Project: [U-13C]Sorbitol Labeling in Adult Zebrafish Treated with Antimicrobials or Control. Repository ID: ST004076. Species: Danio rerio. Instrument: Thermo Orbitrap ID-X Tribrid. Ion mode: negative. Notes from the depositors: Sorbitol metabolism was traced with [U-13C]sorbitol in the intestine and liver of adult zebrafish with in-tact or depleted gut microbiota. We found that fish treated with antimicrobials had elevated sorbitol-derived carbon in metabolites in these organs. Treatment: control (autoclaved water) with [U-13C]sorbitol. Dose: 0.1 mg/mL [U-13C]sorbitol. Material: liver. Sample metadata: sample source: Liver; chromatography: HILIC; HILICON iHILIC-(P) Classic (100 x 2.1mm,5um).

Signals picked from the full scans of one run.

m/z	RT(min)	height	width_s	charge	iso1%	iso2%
191.092	1.52	3.5e3	4	-	-	-
173.082	1.53	7.1e4	6	1	9	-
155.035	1.53	7.1e3	5	-	-	-
234.080	1.54	1.2e4	4	-	-	-
151.040	1.54	3.1e3	6	-	-	-
174.956	1.54	3.9e4	9	-	-	-
169.098	1.54	9.3e3	14	-	-	-
161.082	1.54	8.0e3	12	-	-	-
202.026	1.54	5.9e3	3	-	-	-
99.009	1.54	4.0e3	2	-	-	-
185.045	1.54	3.5e3	5	-	-	-
180.030	1.55	2.6e4	9	-	-	-
159.066	1.55	1.9e4	18	-	-	-
115.040	1.55	9.7e3	6	-	-	-
201.027	1.55	7.4e3	5	-	-	-
132.868	1.55	4.9e3	18	-	-	-
123.902	1.56	2.3e4	17	-	-	-
201.025	1.56	1.5e4	11	-	-	-
199.062	1.56	5.6e3	4	-	-	-
112.987	1.56	3.6e3	17	-	-	-
131.071	1.57	4.7e4	16	-	-	-
141.019	1.57	9.6e3	5	-	-	-
125.900	1.57	6.7e3	5	-	-	-
103.040	1.58	5.1e4	5	-	-	-
228.134	1.58	5.3e3	7	-	-	-
119.031	1.58	4.3e3	4	-	-	-
227.094	1.59	4.1e3	3	-	-	-
203.093	1.59	3.2e3	10	-	-	-
82.041	1.60	4.3e3	28	-	-	-
101.061	1.61	3.9e3	6	-	-	-
183.104	1.61	3.0e3	8	-	-	-
115.040	1.62	1.5e4	10	-	-	-
134.866	1.62	3.2e3	14	-	-	-
142.052	1.63	4.1e3	4	-	-	-
88.004	1.63	3.1e3	8	-	-	-
125.900	1.64	5.5e3	15	-	-	-
101.024	1.65	1.1e4	20	-	-	-
147.030	1.65	8.3e3	15	-	-	-
177.093	1.65	3.0e3	5	-	-	-
142.051	1.66	5.9e3	15	-	-	-
75.009	1.67	8.2e3	22	-	-	-
116.929	1.67	4.1e3	7	-	-	-
94.981	1.68	4.3e4	9	-	-	-
116.072	1.68	1.3e4	17	-	-	-
83.025	1.69	1.5e4	18	-	-	-
150.002	1.70	3.1e3	4	-	-	-
76.970	1.71	3.2e3	10	-	-	-
124.040	1.72	3.5e3	27	-	-	-
227.094	1.72	3.5e3	7	-	-	-
175.061	1.73	2.7e4	15	-	-	-
68.996	1.73	1.4e4	21	-	-	-
156.998	1.73	3.3e3	8	-	-	-
94.981	1.74	4.9e4	3	-	-	-
185.009	1.75	1.8e4	16	1	7	-
127.015	1.75	7.2e3	26	-	-	-
111.020	1.75	3.3e3	4	-	-	-
124.041	1.76	4.1e3	4	-	-	-
130.087	1.78	1.9e4	28	-	-	-
115.040	1.78	1.7e4	7	-	-	-
73.029	1.79	3.3e4	18	-	-	-
141.020	1.79	1.0e4	17	-	-	-
147.030	1.79	5.0e3	4	-	-	-
112.988	1.79	3.9e3	13	-	-	-
99.008	1.79	3.1e3	24	-	-	-
180.033	1.80	8.4e3	2	-	-	-
94.981	1.81	5.9e4	5	-	-	-
88.041	1.81	5.4e3	7	-	-	-
88.040	1.84	5.3e3	26	-	-	-
177.092	1.86	5.6e3	15	-	-	-
171.103	1.87	5.5e4	14	-	-	-
554.346	1.87	4.6e4	6	1	26	5
356.171	1.87	1.1e4	9	-	-	-
580.362	1.87	8.3e3	7	1	32	-
531.272	1.87	7.1e3	20	-	-	-
125.900	1.87	4.0e3	6	-	-	-
578.346	1.88	5.1e3	7	1	32	-
626.346	1.88	3.1e3	5	1	48	-
531.319	1.89	8.8e3	6	-	-	-
87.009	1.89	5.3e3	5	-	-	-
258.000	1.89	4.8e3	7	-	-	-
180.033	1.90	8.7e3	5	-	-	-
127.001	1.90	5.1e3	13	-	-	-
146.966	1.91	1.4e4	4	-	-	-
143.991	1.91	1.0e4	4	-	-	-
134.894	1.91	3.0e3	10	-	-	-
173.083	1.92	4.0e3	5	-	-	-
141.012	1.92	3.5e3	6	-	-	-
76.970	1.93	1.6e4	6	-	-	-
866.587	1.93	5.3e3	14	-	-	-
111.020	1.93	3.5e3	8	-	-	-
108.996	1.93	3.5e3	5	-	-	-
187.097	1.94	4.3e4	18	-	-	-
143.035	1.94	3.5e4	3	-	-	-
156.991	1.94	2.3e4	44	-	-	-
172.959	1.94	8.0e3	9	-	-	-
141.014	1.94	5.3e3	4	-	-	-
113.061	1.94	5.2e3	7	-	-	-
269.248	1.94	3.4e3	28	-	-	-
156.001	1.95	2.3e4	22	-	-	-
892.607	1.95	5.6e3	22	1	46	-
